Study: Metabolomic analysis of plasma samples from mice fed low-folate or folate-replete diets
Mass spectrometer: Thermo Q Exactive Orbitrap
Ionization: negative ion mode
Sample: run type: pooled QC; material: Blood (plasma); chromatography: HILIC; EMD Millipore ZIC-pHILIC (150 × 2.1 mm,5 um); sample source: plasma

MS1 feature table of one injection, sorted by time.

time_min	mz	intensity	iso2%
18.16	944.027	4.3e4	-
18.16	153.067	4.3e4	-
18.16	100.982	3.7e4	-
18.18	339.900	2.5e5	-
18.18	596.825	2.1e5	-
18.18	490.859	1.7e5	-
18.18	816.743	1.1e5	-
18.18	677.793	9.7e4	-
18.18	922.707	7.1e4	-
18.18	122.964	6.9e4	-
18.18	869.726	6.7e4	-
18.18	854.729	6.4e4	-
18.18	748.763	6.4e4	-
18.18	852.716	6.1e4	-
18.18	762.094	4.2e4	-
18.18	843.386	3.7e4	-
18.20	424.888	3.5e5	-
18.20	359.896	1.9e5	-
18.20	808.757	1.6e5	-
18.20	763.762	1.4e5	-
18.20	710.778	1.3e5	-
18.20	836.742	1.1e5	-
18.20	657.795	1.1e5	-
18.20	551.828	9.5e4	-
18.20	604.812	8.6e4	-
18.20	878.711	8.0e4	-
18.20	819.405	6.3e4	-
18.22	252.951	3.8e5	-
18.22	392.882	2.3e5	-
18.22	211.958	1.5e5	-
18.22	286.917	1.5e5	-
18.22	530.852	1.2e5	-
18.22	730.774	1.0e5	-
18.22	779.735	9.4e4	-
18.22	746.748	8.8e4	-
18.22	702.792	8.1e4	-
18.22	832.713	7.1e4	-
18.22	125.900	6.7e4	-
18.24	408.856	2.2e5	-
18.24	726.751	9.2e4	-
18.24	317.922	7.0e4	-
18.24	754.736	6.5e4	-
18.24	186.979	6.4e4	-
18.24	649.808	5.4e4	-
18.24	351.909	5.3e4	-
18.24	423.887	4.5e4	-
18.24	905.696	4.4e4	-
18.24	722.787	4.0e4	-
18.24	792.782	3.8e4	-
18.26	522.807	2.2e5	-
18.26	355.874	2.0e5	-
18.26	840.707	1.5e5	-
18.26	375.870	1.5e5	-
18.26	296.941	1.4e5	-
18.26	640.783	1.0e5	-
18.26	693.767	9.9e4	-
18.26	587.800	9.8e4	-
18.26	946.671	8.9e4	-
18.26	620.787	8.6e4	-
18.26	799.731	7.4e4	-
18.26	461.838	7.1e4	-
18.26	673.770	7.0e4	-
18.26	383.894	5.5e4	-
18.26	277.930	5.0e4	-
18.26	885.699	4.7e4	-
18.26	580.851	4.7e4	-
18.28	456.835	3.9e5	-
18.28	95.986	3.4e5	-
18.28	734.739	1.4e5	-
18.28	562.801	1.4e5	-
18.28	145.986	1.2e5	-
18.28	116.929	1.0e5	-
18.28	575.791	6.8e4	-
18.28	284.899	6.6e4	-
18.28	328.889	6.2e4	-
18.28	787.722	6.0e4	-
18.28	648.770	5.3e4	-
18.28	807.719	5.1e4	-
18.28	81.015	4.8e4	-
18.28	762.724	4.1e4	-
18.28	668.766	4.0e4	-
18.28	195.984	3.8e4	-
18.30	196.985	1.7e5	-
18.30	628.774	1.6e5	-
18.30	106.994	1.5e5	-
18.30	302.949	1.1e5	-
18.30	368.921	8.9e4	-
18.30	288.896	7.8e4	-
18.30	363.861	7.2e4	-
18.30	236.977	5.7e4	-
18.30	567.803	5.6e4	-
18.30	383.857	5.5e4	-
18.30	408.914	4.9e4	-
18.30	701.753	4.8e4	-
18.30	469.825	4.7e4	-
18.30	795.708	3.9e4	-
18.30	399.868	3.9e4	-
18.30	474.885	3.6e4	-
18.32	125.005	1.9e5	-
18.32	856.681	1.0e5	-
18.32	180.933	9.3e4	-
18.32	750.715	8.8e4	-
18.32	689.744	5.8e4	-
18.32	656.756	5.8e4	-
18.32	709.740	5.2e4	-
18.32	962.644	5.0e4	-
18.32	717.727	5.0e4	-
18.32	474.807	4.8e4	-
18.32	815.706	4.5e4	-
18.32	697.730	4.5e4	-
18.32	293.904	4.2e4	-
18.32	371.848	4.2e4	-
18.32	636.760	4.1e4	-
18.32	978.618	3.6e4	-
18.34	472.809	2.2e5	-
18.34	538.781	1.5e5	-
18.34	644.748	1.0e5	-
18.34	125.900	9.7e4	-
18.34	578.775	8.3e4	-
18.34	424.830	7.9e4	-
18.34	262.957	6.5e4	-
18.34	872.653	6.2e4	-
18.34	595.786	5.8e4	-
18.34	477.812	4.6e4	-
18.34	611.762	4.6e4	-
18.34	603.773	4.3e4	-
18.34	583.777	4.1e4	-
18.34	803.696	4.0e4	-
18.34	425.829	3.9e4	-
18.34	742.724	3.9e4	-
18.34	190.977	3.9e4	-
18.34	770.710	3.7e4	-
18.36	366.845	4.6e5	-
18.36	432.817	3.9e5	-
18.36	131.013	1.2e5	-
18.36	766.688	8.9e4	-
18.36	227.932	8.2e4	-
18.36	230.931	7.4e4	-
18.36	164.959	5.6e4	-
18.36	888.627	4.4e4	-
18.36	161.959	4.0e4	-
18.38	368.843	7.5e4	-
18.38	304.870	6.2e4	-
18.38	158.951	6.1e4	-
18.38	434.815	5.9e4	-
18.38	652.734	3.9e4	-
18.38	672.730	3.8e4	-
18.38	458.833	3.5e4	-
18.40	200.942	4.2e5	-
18.40	222.924	2.0e5	-
18.40	140.940	1.7e5	-
18.40	554.757	1.2e5	-
18.40	660.722	7.8e4	-
18.40	184.930	5.4e4	-
18.40	591.764	4.8e4	-
18.40	716.689	4.3e4	-
18.42	139.976	4.7e5	-
18.42	448.791	2.6e5	25
18.42	194.909	1.4e5	-
18.42	344.824	8.6e4	-
18.42	594.749	7.5e4	-
18.42	384.817	6.1e4	-
18.42	774.676	5.8e4	-
18.42	493.786	5.0e4	-
18.42	243.906	4.3e4	-
18.42	440.804	4.1e4	-
18.42	202.941	4.0e4	-
18.42	141.974	3.9e4	-
18.42	238.898	3.8e4	-
18.42	161.960	3.5e4	-
18.44	342.827	4.4e5	-
18.44	278.852	1.2e5	-
18.44	216.916	1.0e5	-
18.44	156.914	7.1e4	-
18.44	97.984	7.0e4	-
18.44	798.636	5.5e4	-
18.44	200.904	4.7e4	-
18.44	904.601	4.2e4	-
18.46	276.854	4.5e5	-
18.46	154.916	4.1e5	-
18.46	382.819	2.8e5	-
18.46	358.800	1.6e5	-
18.46	488.783	1.5e5	-
18.46	504.757	1.1e5	-
18.46	292.828	9.4e4	-
18.46	782.662	6.2e4	41
18.46	485.799	6.1e4	-
18.46	320.844	5.9e4	-
18.46	360.798	4.7e4	-
18.46	814.609	4.5e4	-
18.48	198.906	3.5e5	-
18.48	464.765	1.6e5	-
18.48	398.793	1.5e5	-
18.48	570.730	9.6e4	-
18.48	162.948	8.1e4	-
18.48	480.739	8.0e4	-
18.48	172.926	8.0e4	-
18.48	676.698	7.1e4	-
18.48	586.704	6.4e4	-
18.48	610.724	5.3e4	-
18.48	692.671	5.2e4	-
18.48	466.763	4.7e4	-
18.48	506.755	4.4e4	-
18.48	490.781	4.2e4	-
18.48	626.698	3.8e4	-
18.50	74.968	1.0e5	-
18.50	414.767	5.8e4	-
18.50	336.818	3.5e4	-
18.52	520.731	5.8e4	-
18.54	482.737	3.8e4	-
18.56	172.918	4.1e4	-
18.56	501.773	3.8e4	-
18.58	400.791	5.1e4	-
18.66	154.063	3.7e4	-
18.92	114.936	3.5e4	-
19.00	156.909	1.3e5	-
19.02	158.909	5.0e4	-
19.10	116.929	1.4e5	-
19.10	125.900	7.1e4	-
19.16	94.993	2.9e5	-
19.16	114.936	3.9e4	-
19.27	143.108	3.0e5	-
19.31	94.993	2.9e5	-
19.35	125.900	5.4e4	-
19.43	94.993	3.1e5	-
19.49	125.900	5.5e4	-
19.59	94.993	3.4e5	-
19.63	114.936	3.7e4	-
19.77	94.993	3.4e5	-
19.77	125.900	4.8e4	-
19.83	114.936	3.5e4	-
19.91	143.108	2.8e5	-
